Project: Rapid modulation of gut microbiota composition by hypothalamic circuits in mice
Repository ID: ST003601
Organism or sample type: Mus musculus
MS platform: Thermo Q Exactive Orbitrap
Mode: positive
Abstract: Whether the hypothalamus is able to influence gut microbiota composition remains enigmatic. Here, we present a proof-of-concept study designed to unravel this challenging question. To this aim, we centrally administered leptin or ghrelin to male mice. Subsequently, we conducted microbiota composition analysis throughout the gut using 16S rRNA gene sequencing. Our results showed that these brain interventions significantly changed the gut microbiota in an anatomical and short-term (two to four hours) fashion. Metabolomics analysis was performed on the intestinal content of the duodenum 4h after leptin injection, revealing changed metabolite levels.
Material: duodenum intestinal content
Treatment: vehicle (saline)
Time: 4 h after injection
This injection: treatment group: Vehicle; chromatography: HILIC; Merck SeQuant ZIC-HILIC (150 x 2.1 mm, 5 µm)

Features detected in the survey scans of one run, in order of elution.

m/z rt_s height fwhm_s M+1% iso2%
80.9729 875 9.9e4 13 - -
283.9978 875 9.5e4 25 - -
256.1754 875 9.3e4 19 - -
770.8465 875 9.0e4 19 - -
174.1238 875 8.0e4 19 - -
184.0803 878 6.6e5 26 - -
83.0807 878 2.3e5 45 - -
184.0568 878 2.1e5 16 - -
131.0815 878 2.0e5 32 - -
184.0474 878 2.0e5 16 - -
142.0611 878 1.1e5 57 - -
577.1644 878 1.0e5 19 - -
441.1753 878 9.5e4 16 - -
93.0651 878 5.7e4 99 - -
161.1001 878 5.2e4 58 - -
123.0917 878 5.2e4 115 - -
166.1227 878 5.2e4 244 - -
172.0969 878 4.6e4 42 - -
119.0832 878 4.4e4 32 - -
252.1440 878 4.3e4 42 - -
474.2669 882 1.5e5 13 - -
184.1079 882 6.9e4 51 - -
74.0601 885 9.2e5 13 - -
214.6470 885 1.9e5 13 - -
166.0805 885 9.4e4 151 - -
180.0878 885 4.6e4 51 - -
79.9898 888 7.6e5 32 - -
269.1605 888 5.9e5 13 - -
428.2865 888 3.8e5 16 - -
198.1236 891 4.1e5 13 - -
440.2190 891 9.0e4 13 - -
322.1871 894 9.4e5 13 18 -
395.2286 898 4.8e5 13 - -
356.1925 898 4.0e5 13 - -
374.2394 898 3.7e5 13 - -
634.3227 898 2.5e5 13 - -
114.0997 898 2.3e5 29 - -
365.2181 898 2.1e5 13 - -
300.6821 898 2.0e5 13 - -
359.2396 898 1.6e5 22 - -
487.0879 898 8.1e4 16 - -
159.1241 898 5.6e4 45 - -
154.0862 898 5.1e4 267 - -
123.0994 898 4.7e4 13 - -
460.2329 898 4.5e4 22 - -
190.1438 898 3.9e4 84 - -
186.1236 898 3.6e4 16 - -
97.0635 898 2.9e4 58 - -
457.2400 901 9.4e4 19 - -
317.6650 901 6.6e4 13 - -
133.0800 901 6.6e4 48 - -
465.1066 901 6.3e4 22 - -
176.1029 901 4.5e4 87 - -
262.0504 904 5.8e5 13 - -
157.0608 904 4.3e5 42 - -
133.0277 904 2.3e5 13 - -
412.1126 904 1.0e5 23 - -
115.0726 904 8.2e4 42 - -
234.9468 904 5.7e4 29 - -
299.0669 904 5.5e4 16 - -
259.1134 904 5.1e4 26 - -
219.1339 904 4.5e4 32 - -
155.0451 904 3.5e4 26 - -
252.9770 907 1.2e5 13 - -
137.9832 907 9.3e4 23 - -
90.0520 907 6.9e4 93 - -
74.0965 910 1.6e6 35 - -
132.0768 910 1.6e6 48 - -
294.1810 910 7.6e5 13 - -
72.0809 910 7.0e5 142 - -
304.0224 910 3.4e5 26 - -
197.1033 910 3.2e5 16 - -
169.0607 910 2.9e5 55 - -
389.2498 910 1.3e5 13 - -
171.0763 910 9.6e4 74 - -
389.2351 910 9.4e4 29 - -
114.0518 910 6.9e4 26 - -
114.0797 910 6.7e4 58 - -
257.9322 910 6.2e4 16 - -
322.2123 910 5.9e4 23 - -
271.0746 910 5.4e4 29 - -
174.1277 910 4.5e4 64 - -
308.0907 910 4.0e4 74 - -
182.0924 910 3.8e4 80 - -
441.3400 910 3.3e4 61 - -
288.2027 914 1.5e6 35 11 -
227.1250 914 1.5e6 80 8 -
74.0601 914 1.2e6 58 - -
144.9822 914 1.2e6 68 - -
141.1134 914 7.3e5 29 - -
114.0623 914 5.7e5 42 - -
67.0418 914 4.6e5 68 - -
83.0629 914 4.5e5 32 - -
160.0968 914 4.0e5 80 - -
361.1978 914 3.5e5 10 - -
345.2493 914 1.9e5 13 - -
89.0709 914 1.7e5 790 - -
317.2180 914 1.7e5 13 - -
361.2443 914 1.6e5 32 - -
142.9385 914 1.5e5 45 - -
600.3713 914 1.2e5 13 - -
183.9651 914 1.1e5 26 - -
110.0202 914 1.0e5 61 - -
400.2953 914 7.7e4 161 - -
326.0041 914 7.4e4 32 - -
357.2494 914 7.2e4 23 - -
96.0574 914 6.9e4 122 - -
130.1087 914 6.8e4 39 - -
123.0995 914 5.8e4 35 - -
173.1285 914 5.5e4 19 - -
158.9125 914 5.3e4 32 - -
533.3274 914 5.3e4 19 - -
348.0698 914 5.3e4 55 - -
86.0236 914 4.7e4 87 - -
90.0942 914 4.5e4 16 - -
142.0975 914 3.7e4 110 - -
63.0636 914 3.3e4 42 - -
472.2885 914 3.1e4 19 - -
348.3103 914 2.8e4 29 - -
164.9205 917 5.6e4 16 - -
138.0550 917 3.7e4 35 - -
240.1704 920 1.1e6 16 12 -
60.0811 920 3.5e5 720 - -
326.1819 920 3.3e5 16 - -
376.2955 920 2.6e5 266 23 -
188.1393 920 2.5e5 16 - -
114.0331 920 2.3e5 32 - -
180.1019 920 1.5e5 23 - -
121.0841 920 9.0e4 29 - -
217.1543 920 8.6e4 16 - -
432.2804 920 7.8e4 55 - -
150.0771 920 7.8e4 29 - -
397.2189 920 7.8e4 13 - -
136.0427 920 7.7e4 48 - -
264.1201 920 7.0e4 19 - -
204.1230 920 4.8e4 61 - -
124.0428 920 4.5e4 112 - -
114.1276 920 4.5e4 16 - -
87.0440 920 4.4e4 29 - -
166.0724 920 4.3e4 267 - -
447.0673 920 4.2e4 23 - -
396.3102 920 4.1e4 19 - -
127.0614 920 4.0e4 90 - -
353.2988 920 3.8e4 19 - -
118.1225 920 3.3e4 26 - -
319.1398 923 1.6e6 13 14 -
331.2336 923 2.7e5 26 - -
83.0803 923 1.6e5 23 - -
359.2397 923 1.5e5 19 - -
114.0554 923 8.8e4 55 - -
140.0705 923 6.8e4 93 - -
160.1080 923 3.2e4 26 - -
138.0582 923 2.8e4 23 - -
375.2346 927 9.6e4 19 - -
92.0369 927 4.6e4 138 - -
515.3185 927 3.3e4 29 - -
260.1966 930 1.7e6 16 12 -
505.2800 930 8.7e4 13 - -
184.1080 930 4.4e4 308 - -
77.0364 930 3.9e4 23 - -
317.2182 933 1.9e5 16 - -
347.2285 933 1.6e5 13 - -
282.1784 933 5.3e4 13 - -
279.6858 933 4.3e4 13 - -
190.0975 936 5.7e4 13 - -
141.1134 939 7.4e5 16 - -
383.2034 939 3.1e5 19 - -
153.0328 939 1.0e5 55 - -
442.2771 939 9.5e4 13 - -
110.0599 939 7.4e4 106 - -
291.0326 939 7.3e4 51 - -
142.9480 939 6.9e4 45 - -
94.0451 939 5.1e4 39 - -
81.0252 939 4.7e4 187 - -
214.1185 939 4.6e4 55 - -
114.0519 939 4.3e4 16 - -
115.0634 946 6.4e5 19 - -
85.0761 946 4.9e4 32 - -
255.1449 949 1.6e6 13 11 -
388.2548 949 2.2e5 19 - -
345.2240 949 1.4e5 13 - -
277.1269 949 1.1e5 13 - -
192.0618 949 1.1e5 55 - -
464.2537 949 8.2e4 13 - -
158.9641 949 5.0e4 48 - -
371.2397 949 4.3e4 26 - -
168.0254 949 4.3e4 32 - -
267.1715 949 4.1e4 87 - -
164.9205 949 3.8e4 23 - -
109.0717 949 3.6e4 42 - -
400.3206 949 3.6e4 74 - -
151.0353 952 8.2e5 48 12 -
342.1770 952 1.4e5 13 - -
361.2442 952 1.3e5 19 - -
414.2707 952 6.9e4 13 - -
138.0549 952 3.5e4 16 - -
241.0017 952 3.2e4 26 - -
123.0402 952 2.8e4 32 - -
74.0601 956 1.5e6 19 - -
144.9822 956 9.4e5 68 - -
